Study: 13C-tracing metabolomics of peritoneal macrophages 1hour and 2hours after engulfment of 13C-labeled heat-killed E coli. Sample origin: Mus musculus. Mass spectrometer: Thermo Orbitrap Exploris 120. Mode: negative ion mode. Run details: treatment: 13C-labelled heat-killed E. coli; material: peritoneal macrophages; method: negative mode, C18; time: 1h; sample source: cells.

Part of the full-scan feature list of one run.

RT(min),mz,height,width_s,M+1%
0.62,610.970,4.3e5,2,-
0.62,734.937,4.0e5,2,-
0.62,217.030,3.8e5,2,-
0.62,254.926,3.2e5,4,-
0.62,582.957,2.8e5,2,-
0.62,654.930,2.8e5,2,-
0.62,418.933,2.5e5,2,-
0.62,319.095,2.4e5,1,-
0.62,676.895,2.4e5,2,-
0.62,750.950,1.9e5,2,-
0.62,428.059,1.6e5,1,-
0.62,724.908,1.5e5,3,-
0.62,640.915,1.4e5,2,-
0.62,744.883,1.4e5,4,-
0.62,74.025,1.4e5,2,-
0.62,678.892,1.3e5,2,-
0.62,432.928,1.3e5,4,-
0.62,298.932,1.0e5,5,-
0.62,161.046,9.2e4,3,-
0.62,432.948,6.1e5,4,-
0.62,662.963,6.0e5,3,-
0.62,758.982,5.2e5,2,-
0.62,797.042,4.8e5,2,26
0.62,610.950,3.7e5,2,-
0.62,782.943,3.0e5,2,-
0.62,500.953,2.9e5,3,-
0.62,840.984,2.7e5,2,-
0.62,648.947,2.6e5,3,-
0.62,71.014,2.2e5,2,-
0.62,816.939,2.0e5,2,-
0.62,500.936,2.0e5,3,-
0.62,664.960,1.8e5,3,-
0.62,690.911,1.8e5,2,-
0.62,922.904,1.6e5,2,-
0.62,296.953,1.5e5,2,-
0.62,692.973,1.5e5,1,-
0.62,878.961,1.5e5,2,-
0.62,678.957,1.2e5,3,-
0.62,484.978,1.1e5,4,-
0.62,462.938,1.1e5,4,-
